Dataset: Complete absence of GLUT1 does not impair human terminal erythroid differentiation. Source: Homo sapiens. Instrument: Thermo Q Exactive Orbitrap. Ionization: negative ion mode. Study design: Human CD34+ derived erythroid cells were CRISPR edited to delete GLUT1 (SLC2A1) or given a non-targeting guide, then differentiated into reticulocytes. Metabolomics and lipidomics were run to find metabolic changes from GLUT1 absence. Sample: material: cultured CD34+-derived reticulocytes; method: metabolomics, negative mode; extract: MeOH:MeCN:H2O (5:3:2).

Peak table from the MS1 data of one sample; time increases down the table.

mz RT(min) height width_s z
358.2498 2.06 5.5e3 3 -
765.5262 2.06 5.4e3 2 -
131.0699 2.06 5.2e3 3 -
611.3288 2.06 4.3e3 3 -
309.1707 2.07 5.7e4 2 -
389.0764 2.07 4.6e4 2 -
222.0765 2.07 3.1e4 2 -
425.0529 2.07 2.7e4 2 -
405.2676 2.07 2.6e4 17 1
167.1430 2.07 2.2e4 3 -
473.2190 2.07 1.3e4 3 -
284.2674 2.07 1.3e4 6 -
793.5601 2.07 9.6e3 4 -
785.5162 2.07 8.4e3 3 -
169.0859 2.07 7.0e3 4 -
413.1660 2.07 6.9e3 5 -
597.3676 2.07 6.4e3 3 -
308.1969 2.07 6.3e3 3 -
489.1466 2.07 5.5e3 3 -
487.4182 2.07 3.4e4 2 -
307.0777 2.07 2.3e4 2 -
455.2758 2.07 1.0e4 4 -
255.1961 2.08 6.1e4 8 1
253.1809 2.08 3.6e4 2 -
315.1361 2.08 3.3e4 1 -
289.0872 2.08 2.9e4 2 -
841.5009 2.08 2.0e4 1 -
299.1623 2.08 1.3e4 2 -
123.9006 2.08 7.6e3 2 -
446.1700 2.08 7.2e4 9 1
231.1746 2.08 6.6e4 2 -
817.5031 2.08 4.7e4 1 -
583.3845 2.08 3.8e4 2 1
607.4759 2.08 3.7e4 2 1
661.3626 2.08 3.5e4 1 -
315.1551 2.08 3.4e4 2 -
359.1837 2.08 3.4e4 2 -
593.3250 2.08 3.4e4 1 -
233.1899 2.08 3.3e4 2 -
749.5321 2.08 2.6e4 14 -
243.1600 2.08 2.6e4 2 -
362.1583 2.08 2.5e4 1 -
711.4767 2.08 2.4e4 1 1
751.5749 2.08 2.4e4 2 -
335.1396 2.08 2.2e4 2 -
150.8882 2.08 2.0e4 2 -
217.1594 2.08 1.9e4 1 -
175.1119 2.08 1.9e4 1 -
437.2539 2.08 1.8e4 1 -
816.5331 2.08 1.3e4 14 -
862.5559 2.08 1.3e4 8 -
679.5487 2.08 1.1e4 2 -
113.0229 2.08 1.1e4 2 -
118.8982 2.08 1.0e4 2 -
250.1447 2.08 9.9e3 3 -
712.9877 2.08 9.3e3 4 -
685.9639 2.08 8.3e3 3 -
117.0542 2.08 5.8e3 5 -
901.5435 2.09 4.5e4 2 1
361.1419 2.09 3.1e4 2 -
291.1600 2.09 2.2e4 4 -
722.5121 2.09 2.1e4 2 -
792.5566 2.09 2.0e4 11 -
232.1829 2.09 1.9e4 3 -
697.9648 2.09 1.7e4 3 -
327.2176 2.09 1.5e4 3 -
710.4707 2.09 1.4e4 3 2
169.0647 2.09 1.1e4 12 -
714.5081 2.09 1.1e4 11 -
795.5732 2.09 9.2e3 2 -
353.2084 2.09 8.8e3 5 -
138.8887 2.09 8.5e3 5 -
213.1852 2.09 7.0e3 4 -
155.0701 2.09 6.4e3 7 -
769.5551 2.09 6.4e3 10 -
118.0144 2.09 6.0e3 4 -
867.5174 2.10 3.3e4 2 -
253.1439 2.10 1.4e4 3 -
697.4631 2.10 1.0e4 5 -
242.1835 2.10 9.5e3 5 -
843.5173 2.10 5.3e4 2 -
318.9043 2.10 3.5e4 2 -
428.8733 2.10 3.4e4 2 -
793.5019 2.10 3.4e4 2 1
134.0458 2.10 3.2e4 25 -
430.8700 2.10 3.2e4 2 -
257.2116 2.10 2.5e4 3 -
122.0232 2.10 7.8e3 6 -
181.1587 2.11 4.9e4 2 -
220.1462 2.11 1.1e4 3 -
247.1699 2.12 5.6e4 2 -
323.1861 2.12 2.7e4 3 -
190.0988 2.12 2.1e4 1 -
351.0723 2.12 1.2e4 16 -
409.2719 2.12 5.9e3 4 -
75.9887 2.12 3.1e4 1 -
301.0406 2.12 3.0e4 2 -
373.0448 2.12 2.5e4 3 -
315.2537 2.12 2.0e4 5 -
403.3066 2.12 1.6e4 1 -
76.9860 2.12 1.5e4 2 -
235.1186 2.12 1.1e4 2 -
199.1331 2.12 7.1e3 6 -
775.5963 2.12 7.1e3 4 -
456.2704 2.12 6.5e3 7 -
838.5966 2.12 6.0e3 4 -
257.1755 2.13 6.4e4 2 -
379.2157 2.13 3.8e4 2 1
339.1813 2.13 3.1e4 2 -
357.2464 2.13 3.1e4 18 -
769.5028 2.13 2.0e4 2 -
524.2778 2.13 1.6e4 3 -
279.1598 2.13 1.3e4 2 -
812.5794 2.13 7.5e3 3 -
869.5333 2.13 6.4e4 2 1
391.2882 2.13 5.8e4 27 1
412.1710 2.13 3.4e4 17 -
403.2519 2.13 2.4e4 15 -
780.5878 2.13 1.1e4 8 -
381.2599 2.13 1.1e4 5 -
762.5081 2.13 1.0e4 4 -
537.3825 2.13 9.9e3 3 -
687.5484 2.13 8.6e3 3 -
804.5688 2.13 8.0e3 6 -
548.2380 2.13 6.9e3 5 -
237.0971 2.13 5.5e3 4 -
417.2676 2.14 1.6e4 15 -
455.2769 2.14 1.2e4 3 -
749.5745 2.14 8.5e3 5 -
343.2304 2.14 6.9e3 3 -
325.2380 2.14 5.5e3 2 -
88.0388 2.14 5.2e3 4 -
501.4341 2.15 6.3e4 2 1
477.3430 2.15 3.0e4 2 -
225.0071 2.15 1.5e4 3 -
225.0312 2.15 1.2e4 4 -
242.0377 2.15 1.1e4 2 -
193.0861 2.15 6.6e3 6 -
845.5329 2.16 5.8e4 4 1
167.0190 2.16 4.4e4 3 -
445.0839 2.16 3.2e4 3 -
239.1647 2.16 3.1e4 3 -
183.1380 2.16 2.4e4 4 -
526.0902 2.16 1.1e4 3 -
341.2513 2.16 1.1e4 5 -
372.0659 2.16 8.8e3 2 -
199.0062 2.16 5.7e3 4 -
155.1065 2.16 5.4e3 4 -
857.5184 2.16 3.7e4 2 1
295.2276 2.17 6.3e4 3 1
319.2276 2.17 1.4e4 6 -
378.3034 2.17 7.1e3 6 -
871.5485 2.18 5.9e4 4 1
249.1490 2.18 4.4e4 2 -
883.5339 2.18 3.8e4 3 1
795.5180 2.18 3.7e4 3 -
367.2241 2.18 1.1e4 6 -
347.2621 2.18 7.4e3 3 -
792.5276 2.18 7.1e3 4 -
525.3094 2.18 7.0e3 3 -
73.0278 2.18 6.6e3 5 -
358.2496 2.18 6.4e3 3 -
137.9852 2.18 5.8e3 5 -
219.1020 2.18 5.2e3 3 -
221.1540 2.19 6.1e4 2 -
339.2358 2.19 3.3e4 12 1
173.0443 2.19 9.5e3 7 -
611.4021 2.19 9.1e3 5 -
185.1173 2.19 8.9e3 7 -
133.9903 2.19 8.6e3 3 -
173.0807 2.19 7.7e3 5 -
173.1172 2.19 7.6e3 4 -
150.0006 2.19 6.9e3 5 -
100.9660 2.19 6.3e3 6 -
217.8532 2.19 5.9e3 3 -
241.1078 2.19 5.4e3 3 -
701.5385 2.19 5.0e3 3 -
382.1963 2.19 4.5e3 3 -
669.4008 2.19 3.5e4 2 -
267.1964 2.19 1.3e4 10 -
653.3581 2.19 8.0e3 5 -
325.2566 2.19 7.1e3 7 -
470.2866 2.19 6.4e3 3 -
487.4185 2.19 6.2e3 3 -
437.1275 2.20 3.6e4 2 -
423.1119 2.20 3.5e4 2 -
261.1492 2.20 5.8e3 3 -
597.3435 2.21 2.5e4 2 -
690.5795 2.21 9.7e3 6 -
156.9896 2.21 7.6e3 5 -
266.1510 2.21 7.6e3 7 -
263.1650 2.21 3.3e4 3 -
85.0278 2.21 6.8e3 6 -
134.0458 2.22 6.9e4 7 -
381.1954 2.22 2.2e4 17 -
293.2121 2.22 2.1e4 7 -
341.1604 2.22 1.0e4 3 -
821.5332 2.23 7.0e4 5 1
717.5270 2.23 6.3e4 8 -
197.1537 2.23 4.0e4 3 -
